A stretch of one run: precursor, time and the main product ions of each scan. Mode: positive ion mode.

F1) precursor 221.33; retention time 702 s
56.00;3
73.58;11
83.00;6
87.39;9
87.97;2
89.01;2
89.92;2
140.12;2
183.49;3
196.56;9
196.64;33
196.72;11
202.02;57
221.33;100

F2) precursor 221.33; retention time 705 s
57.90;2
73.58;16
83.00;6
87.39;6
114.86;2
139.44;3
140.27;3
156.78;3
196.55;10
196.64;32
196.72;9
202.02;58
202.10;16
221.32;100

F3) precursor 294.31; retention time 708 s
73.58;15
74.28;3
83.00;4
87.40;5
140.45;3
196.56;11
196.64;32
196.72;10
202.02;56
221.32;100
294.34;48

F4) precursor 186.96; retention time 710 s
50.98;19
55.33;100
58.46;15
73.57;76
73.58;24
83.00;33
87.37;23
87.39;50
87.42;17
99.51;16
128.95;23
145.93;25
153.36;15
173.81;15

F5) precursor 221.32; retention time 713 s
73.57;14
83.00;7
87.39;6
196.55;11
196.59;7
196.63;31
196.65;5
196.68;7
196.72;11
201.93;14
202.01;58
202.10;16
221.32;100
221.37;4

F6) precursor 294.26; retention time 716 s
83.00;7
87.37;5
87.39;7
87.42;4
196.56;12
196.59;8
196.64;33
196.68;8
196.72;11
201.93;17
202.02;55
202.10;17
221.31;100
294.25;44

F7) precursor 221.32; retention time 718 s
73.58;16
83.00;6
87.39;7
88.70;3
107.92;3
169.02;2
173.25;3
183.49;3
196.56;11
196.64;31
196.72;8
201.93;15
202.01;56
221.33;100

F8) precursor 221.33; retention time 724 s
73.57;12
73.57;11
83.00;7
87.40;7
196.51;4
196.56;11
196.59;8
196.64;32
196.69;5
196.72;10
201.93;15
202.02;56
202.10;15
221.33;100

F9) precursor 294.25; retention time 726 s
73.56;15
82.99;5
87.39;8
88.43;3
183.49;4
196.56;11
196.64;33
196.72;10
202.02;57
221.33;100
294.25;48

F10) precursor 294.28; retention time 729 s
73.57;15
82.99;7
87.40;7
196.56;11
196.59;7
196.64;33
196.69;7
196.72;11
201.93;16
202.01;55
202.10;17
221.32;100
294.28;46
294.31;9

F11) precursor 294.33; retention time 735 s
73.59;6
73.59;13
87.39;7
196.56;11
196.59;9
196.64;35
196.69;7
196.72;10
201.93;16
202.01;57
202.10;18
221.31;100
294.36;46
294.38;14

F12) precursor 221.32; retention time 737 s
73.58;14
82.99;6
87.40;6
97.92;2
105.49;3
147.18;3
147.47;3
173.08;3
183.27;3
196.56;11
196.64;34
196.72;9
202.01;57
221.32;100

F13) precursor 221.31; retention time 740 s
73.58;15
82.99;5
87.40;8
196.54;4
196.56;10
196.59;9
196.64;32
196.69;7
196.72;9
196.74;4
201.93;16
202.02;55
202.10;16
221.32;100

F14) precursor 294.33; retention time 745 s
73.58;11
82.99;7
87.37;5
87.40;7
196.56;11
196.59;8
196.64;32
196.69;6
196.72;10
201.93;15
202.01;57
202.09;16
221.31;100
294.32;42

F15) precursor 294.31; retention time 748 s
73.58;14
82.99;5
87.40;5
196.54;5
196.56;10
196.59;9
196.64;32
196.69;7
196.72;10
201.93;16
202.02;57
202.10;16
221.31;100
294.32;44

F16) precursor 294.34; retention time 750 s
82.99;5
87.40;6
196.56;9
196.64;33
196.72;10
202.01;56
221.31;100
248.56;3
294.30;36

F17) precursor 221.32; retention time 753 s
57.02;2
59.55;2
73.58;12
74.79;2
82.99;5
87.40;8
93.31;2
182.77;2
196.56;9
196.64;33
196.72;8
202.01;56
221.32;100

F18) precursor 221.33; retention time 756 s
58.68;3
73.58;14
83.00;7
87.40;7
89.73;3
129.23;3
183.13;2
183.41;3
196.56;10
196.64;32
196.72;10
202.01;57
202.10;16
221.33;100

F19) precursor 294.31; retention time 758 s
73.58;17
83.00;5
87.39;5
196.56;10
196.59;8
196.64;33
196.68;8
196.72;11
201.93;14
202.01;57
202.09;14
221.33;100
294.31;49
294.34;5

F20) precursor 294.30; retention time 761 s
73.58;17
83.00;6
87.40;8
196.56;11
196.59;9
196.64;33
196.67;6
196.69;8
196.72;9
201.93;14
202.01;58
202.10;16
221.33;100
294.30;47

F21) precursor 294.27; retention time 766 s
73.59;15
83.00;7
87.39;5
196.56;12
196.59;9
196.64;33
196.68;5
196.72;9
201.93;15
202.02;56
202.10;13
221.32;100
221.35;4
294.34;48

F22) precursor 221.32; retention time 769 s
73.58;16
82.99;6
87.39;6
196.54;5
196.56;12
196.59;7
196.64;32
196.69;6
196.72;11
196.74;4
201.93;15
202.01;57
202.10;16
221.33;100

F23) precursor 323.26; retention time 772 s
83.00;5
87.39;7
196.55;10
196.59;9
196.63;30
196.68;5
196.72;9
196.73;4
201.93;15
202.02;55
202.10;14
221.32;100
294.33;46
312.04;4

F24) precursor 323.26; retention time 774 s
83.00;6
87.40;7
196.64;33
196.72;9
196.76;3
202.02;56
221.32;100
294.32;47

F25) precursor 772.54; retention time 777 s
201.93;15
202.01;55
202.10;15
221.32;100
294.32;47
312.05;4
323.26;19
331.99;16
560.29;3
561.44;3
561.83;6
719.49;6
737.51;6

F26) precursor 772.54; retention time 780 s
201.93;17
202.01;57
202.10;15
221.31;100
221.36;4
294.33;15
294.36;44
323.26;23
331.99;18
359.48;4
359.68;4
561.84;6
719.49;6
737.51;4

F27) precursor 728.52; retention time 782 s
196.56;9
196.59;10
196.64;33
196.69;7
196.72;11
201.93;16
202.02;57
202.10;14
221.32;100
294.32;48
323.26;28
331.98;17
675.47;12
693.48;11

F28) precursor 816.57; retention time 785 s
221.31;100
294.30;8
294.34;46
312.04;4
323.26;25
332.00;20
359.68;4
559.92;4
561.07;4
561.85;5
763.52;11
781.54;8
786.54;7
809.25;5

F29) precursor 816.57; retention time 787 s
221.31;100
294.34;47
312.04;4
323.26;16
331.98;18
359.49;4
359.69;5
363.84;4
561.09;5
561.85;7
763.52;4
781.53;6
786.53;8
809.37;5

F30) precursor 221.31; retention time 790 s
58.86;2
73.59;13
83.00;5
87.39;7
173.16;2
177.92;2
183.47;3
196.56;9
196.64;29
196.72;9
201.93;16
202.02;57
207.00;2
221.32;100

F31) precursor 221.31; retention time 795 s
73.59;7
73.59;13
82.99;5
87.40;7
196.56;10
196.59;10
196.64;33
196.69;8
196.72;10
196.74;4
201.93;15
202.02;57
202.10;16
221.31;100

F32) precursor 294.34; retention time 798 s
73.58;13
82.99;6
87.40;6
196.56;10
196.64;32
196.72;10
202.02;57
221.32;100
294.32;43

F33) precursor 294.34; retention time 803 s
73.58;16
83.00;6
87.40;6
183.50;4
196.56;11
196.64;34
196.72;10
202.02;56
221.33;100
294.33;47

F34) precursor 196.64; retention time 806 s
55.33;54
73.57;12
73.58;49
82.99;20
87.40;22
196.55;14
196.56;24
196.59;25
196.64;100
196.67;13
196.69;16
196.70;12
196.72;31
196.74;16

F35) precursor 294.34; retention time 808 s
73.58;17
82.99;5
87.40;6
196.53;4
196.56;9
196.64;33
196.72;11
202.02;57
221.31;100
294.34;50

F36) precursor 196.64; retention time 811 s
55.33;47
73.58;17
73.59;48
73.59;13
82.99;18
87.37;10
87.40;20
152.05;9
196.56;31
196.59;20
196.64;100
196.69;17
196.72;35
196.77;10

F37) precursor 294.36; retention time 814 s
73.59;13
83.00;5
87.40;8
196.56;11
196.59;7
196.64;31
196.69;7
196.72;10
201.93;16
202.02;55
202.10;14
221.32;100
294.34;44
294.37;13

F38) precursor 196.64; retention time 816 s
55.33;52
73.59;24
73.59;43
82.99;15
87.37;13
87.40;22
87.42;12
183.43;10
183.50;10
196.56;32
196.60;29
196.64;100
196.69;22
196.72;37

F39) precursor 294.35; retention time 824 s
73.59;14
83.00;6
87.40;7
196.56;11
196.59;7
196.64;32
196.69;5
196.72;11
201.93;14
202.02;56
202.10;14
221.30;4
221.32;100
294.34;47

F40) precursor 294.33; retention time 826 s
83.00;6
87.40;6
100.22;3
183.50;3
196.64;33
196.72;11
202.02;58
221.33;100
294.35;48

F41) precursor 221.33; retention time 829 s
60.38;3
73.58;8
73.59;8
83.00;7
87.40;7
89.92;3
174.52;3
183.43;3
195.89;2
196.56;13
196.64;32
196.72;11
202.02;59
221.33;100

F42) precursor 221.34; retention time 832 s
73.59;19
83.00;7
87.40;6
88.54;3
89.94;3
111.00;3
148.12;2
183.06;3
196.57;10
196.64;31
196.72;10
202.02;57
221.33;100

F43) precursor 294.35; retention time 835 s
73.58;16
83.00;6
87.40;7
183.49;3
196.56;10
196.64;32
196.72;9
201.94;15
202.02;57
202.10;13
221.33;100
294.33;49

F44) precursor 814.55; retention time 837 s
221.32;100
294.35;50
294.40;4
312.04;3
331.99;19
359.46;4
359.66;5
363.85;4
559.89;5
561.04;5
561.81;6
562.20;4
786.55;7
809.21;3

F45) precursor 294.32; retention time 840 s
73.59;14
83.00;6
87.40;6
196.57;9
196.60;9
196.65;32
196.69;6
196.72;10
201.93;18
202.02;56
202.10;14
221.33;100
294.37;47
294.42;6

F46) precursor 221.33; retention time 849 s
73.58;7
73.59;11
82.99;5
87.40;8
196.56;11
196.59;8
196.64;30
196.69;6
196.72;11
201.94;16
202.02;56
202.10;15
221.34;100
221.36;4

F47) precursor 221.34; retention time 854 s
54.03;2
73.58;15
83.00;5
87.40;6
121.90;3
163.13;2
183.28;4
196.56;10
196.64;31
196.72;11
196.82;3
201.94;17
202.02;56
221.34;100

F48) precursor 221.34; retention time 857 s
73.58;15
73.58;7
83.00;6
87.40;8
196.55;5
196.57;9
196.60;8
196.64;34
196.69;5
196.72;11
201.94;15
202.02;57
202.10;17
221.34;100

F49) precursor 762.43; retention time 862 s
196.56;10
196.59;8
196.64;32
196.69;7
196.72;8
201.94;16
202.02;57
202.10;14
221.35;100
294.33;49
331.99;17
520.28;23
561.80;8
607.31;6

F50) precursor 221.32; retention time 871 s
73.59;12
79.53;3
83.00;6
87.40;7
129.72;3
144.87;2
183.48;4
196.56;7
196.64;32
196.72;10
201.94;15
202.02;57
202.10;14
221.33;100

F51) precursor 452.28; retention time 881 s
196.56;10
196.59;9
196.64;32
196.72;10
201.94;16
202.02;58
202.11;16
221.33;100
294.27;45
294.29;8
311.26;33
312.04;4
331.98;18
359.66;4

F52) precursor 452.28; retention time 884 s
196.56;11
196.59;9
196.64;33
196.69;7
196.72;8
201.94;17
202.02;56
202.10;16
221.31;100
294.35;42
311.26;22
331.99;17
359.46;5
391.23;5

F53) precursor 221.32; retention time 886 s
73.58;5
73.59;14
82.99;5
87.40;7
196.56;11
196.59;9
196.63;4
196.64;31
196.69;8
196.72;10
201.94;16
202.02;56
202.11;16
221.32;100

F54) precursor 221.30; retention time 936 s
55.42;3
72.99;2
73.57;8
83.00;4
87.40;9
91.77;3
127.02;2
183.49;3
196.56;10
196.64;33
196.72;8
202.02;57
215.25;2
221.31;100

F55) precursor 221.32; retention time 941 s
73.58;14
83.00;7
87.37;4
87.39;6
105.05;2
147.68;4
177.92;2
183.50;3
196.56;12
196.64;32
196.72;11
202.02;57
208.02;3
221.31;100

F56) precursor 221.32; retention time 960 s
52.96;2
73.58;16
83.00;5
87.40;6
93.08;3
169.83;2
183.49;3
196.64;32
196.72;10
201.94;17
202.03;56
205.12;3
221.33;100

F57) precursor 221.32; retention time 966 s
62.95;2
63.34;3
73.59;11
82.99;6
86.86;2
87.39;6
96.10;2
182.84;3
183.49;3
196.56;11
196.64;30
196.72;11
202.03;56
221.32;100

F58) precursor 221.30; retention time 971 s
65.02;2
66.50;3
73.59;14
83.00;6
87.40;6
115.01;2
178.34;3
183.49;3
196.56;11
196.64;32
196.72;10
202.02;56
221.31;100

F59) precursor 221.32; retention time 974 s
73.59;9
73.59;8
83.00;4
87.37;4
87.40;6
196.56;9
196.59;7
196.64;33
196.69;5
196.72;10
201.94;16
202.02;58
202.11;17
221.32;100

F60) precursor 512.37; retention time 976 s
196.51;4
196.56;11
196.59;6
196.64;33
196.69;6
196.72;12
201.94;14
202.02;57
202.11;17
221.32;100
294.34;36
332.00;17
359.46;5
398.29;58

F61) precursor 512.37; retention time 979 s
196.55;5
196.56;8
196.59;8
196.62;6
196.64;34
196.72;11
201.94;15
202.02;57
202.11;14
221.32;100
294.27;5
294.35;41
331.99;18
398.29;54

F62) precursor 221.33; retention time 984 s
73.58;14
83.00;6
87.38;5
87.40;6
196.55;5
196.57;10
196.60;8
196.65;34
196.70;5
196.73;11
201.94;17
202.02;57
202.11;18
221.33;100

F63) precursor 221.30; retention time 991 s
66.33;3
73.58;13
83.00;6
87.40;5
104.03;3
131.88;2
174.29;3
178.98;3
183.06;3
196.57;10
196.64;32
196.72;10
202.02;55
221.30;100

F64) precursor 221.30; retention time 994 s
73.58;4
73.58;14
83.00;7
87.40;9
196.57;9
196.60;8
196.62;4
196.65;33
196.69;6
196.73;11
201.94;17
202.02;58
202.11;16
221.30;100

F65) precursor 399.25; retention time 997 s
196.56;11
196.59;9
196.64;32
196.72;10
199.07;12
201.94;16
202.02;57
202.11;15
221.30;100
294.33;48
299.16;45
312.04;5
331.98;18
359.48;5

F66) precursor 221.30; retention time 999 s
69.05;3
73.59;14
75.82;3
82.99;5
87.40;7
95.05;3
137.18;2
183.50;3
196.56;10
196.64;33
196.72;9
201.67;3
202.02;60
221.30;100

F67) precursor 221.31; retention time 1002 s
73.58;14
82.99;6
87.40;7
183.49;4
196.56;11
196.59;8
196.64;30
196.69;4
196.72;10
201.94;16
202.02;56
202.10;16
202.19;4
221.31;100

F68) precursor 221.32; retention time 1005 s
58.90;2
73.59;13
77.29;3
82.99;5
87.40;7
140.52;3
190.18;3
196.56;10
196.64;35
196.72;11
202.02;57
206.90;2
221.32;100

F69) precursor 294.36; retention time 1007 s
73.59;16
82.99;6
87.40;7
196.56;11
196.64;33
196.72;12
202.02;58
221.31;100
294.34;49

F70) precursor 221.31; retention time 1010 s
73.59;12
80.85;3
82.99;6
87.40;7
87.42;3
182.86;3
183.50;3
196.56;11
196.64;33
196.72;10
202.02;58
202.11;17
221.17;3
221.31;100

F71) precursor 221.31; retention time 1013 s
73.58;16
83.00;6
87.40;6
87.42;4
183.51;4
196.57;10
196.60;8
196.65;32
196.70;7
196.73;8
201.94;14
202.02;57
202.11;15
221.32;100

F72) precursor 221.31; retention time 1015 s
73.59;16
83.00;6
87.40;7
89.90;3
104.85;3
140.52;3
168.83;3
196.56;10
196.64;32
196.72;9
201.94;17
202.03;56
215.80;3
221.31;100

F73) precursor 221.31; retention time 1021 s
73.57;6
73.58;13
83.00;6
87.40;7
196.57;11
196.60;8
196.65;33
196.70;6
196.73;11
201.94;16
202.02;56
202.10;16
221.30;100
221.32;7

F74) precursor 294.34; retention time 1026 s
73.58;16
82.99;6
87.40;6
196.56;12
196.59;8
196.64;30
196.69;6
196.72;11
201.94;16
202.03;55
202.11;16
221.30;100
294.24;5
294.32;46

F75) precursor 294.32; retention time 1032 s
73.58;16
83.00;5
87.40;6
183.50;4
194.25;3
196.56;11
196.64;32
196.72;10
202.03;56
221.30;100
294.30;49

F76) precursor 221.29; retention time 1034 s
73.59;17
83.00;7
87.40;7
91.08;2
95.52;3
106.63;3
132.76;3
183.07;2
183.50;3
196.57;9
196.65;33
196.73;11
202.02;56
221.29;100

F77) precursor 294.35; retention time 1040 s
73.58;15
83.00;6
87.40;5
183.50;3
196.56;10
196.64;32
196.72;10
202.02;57
221.31;100
294.32;47

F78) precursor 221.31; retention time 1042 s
67.17;3
73.57;16
82.99;6
87.40;6
123.11;2
175.79;2
179.43;3
182.78;3
183.23;2
196.65;33
196.73;11
201.67;3
202.02;57
221.32;100

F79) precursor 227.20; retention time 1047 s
73.58;17
83.00;6
87.40;6
196.57;11
196.60;10
196.65;32
196.69;6
196.72;9
196.80;3
201.94;15
202.02;56
202.11;15
221.31;100

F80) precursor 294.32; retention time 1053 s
73.58;13
83.00;6
87.37;4
87.40;7
196.57;10
196.65;33
196.72;12
202.02;57
221.32;100
294.32;47

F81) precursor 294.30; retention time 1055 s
73.58;13
82.99;5
87.40;7
196.56;9
196.60;10
196.64;32
196.69;5
196.72;9
201.94;14
202.02;57
202.11;15
221.31;100
294.29;11
294.32;45

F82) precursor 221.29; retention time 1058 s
73.58;13
73.58;7
83.00;6
87.40;7
87.42;4
183.50;4
196.56;11
196.59;9
196.64;34
196.72;12
201.94;17
202.02;57
202.11;17
221.30;100

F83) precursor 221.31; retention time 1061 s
52.16;3
73.59;16
83.00;6
87.40;6
112.26;3
182.78;3
183.50;4
196.56;10
196.64;32
196.72;11
201.67;4
202.03;56
202.11;16
221.31;100

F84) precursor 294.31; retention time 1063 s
73.58;15
83.00;7
87.40;6
183.50;3
196.57;9
196.60;9
196.65;31
196.69;7
196.73;11
201.94;15
202.03;58
202.11;14
221.30;100
294.32;48

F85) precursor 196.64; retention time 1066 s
55.33;56
73.59;51
80.80;8
83.00;23
87.40;17
96.49;8
116.11;7
183.49;14
196.57;36
196.65;100
196.73;36

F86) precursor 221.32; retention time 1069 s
73.58;8
73.59;6
73.59;12
83.00;6
87.40;8
196.56;11
196.59;8
196.64;33
196.69;6
196.72;10
201.94;16
202.03;57
202.11;16
221.33;100

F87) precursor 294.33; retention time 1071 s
73.58;6
73.59;12
87.40;8
196.57;11
196.60;6
196.65;32
196.69;7
196.72;10
201.94;16
202.02;58
202.11;13
221.33;100
294.31;11
294.34;42

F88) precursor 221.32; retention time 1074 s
73.58;12
83.00;6
87.40;8
101.47;2
104.03;2
130.20;3
137.16;2
140.51;3
196.57;9
196.64;34
196.72;10
201.94;15
202.02;56
221.32;100

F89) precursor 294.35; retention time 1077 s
83.00;6
87.40;6
106.87;3
189.23;3
196.56;11
196.64;32
196.72;9
201.94;17
202.02;56
221.31;100
294.31;43

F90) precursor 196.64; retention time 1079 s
55.33;50
73.58;10
73.59;50
83.00;21
87.37;11
87.40;20
87.41;9
196.55;14
196.56;31
196.59;28
196.64;100
196.68;11
196.69;17
196.72;31

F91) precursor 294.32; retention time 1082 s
83.00;5
87.40;7
196.56;9
196.59;9
196.64;33
196.69;7
196.72;10
201.94;17
202.03;58
202.11;16
221.28;8
221.31;100
294.31;43
294.39;4

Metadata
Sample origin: Actinomycetes
Study: T ISH SEVEN STRAIN MODELLING
Repository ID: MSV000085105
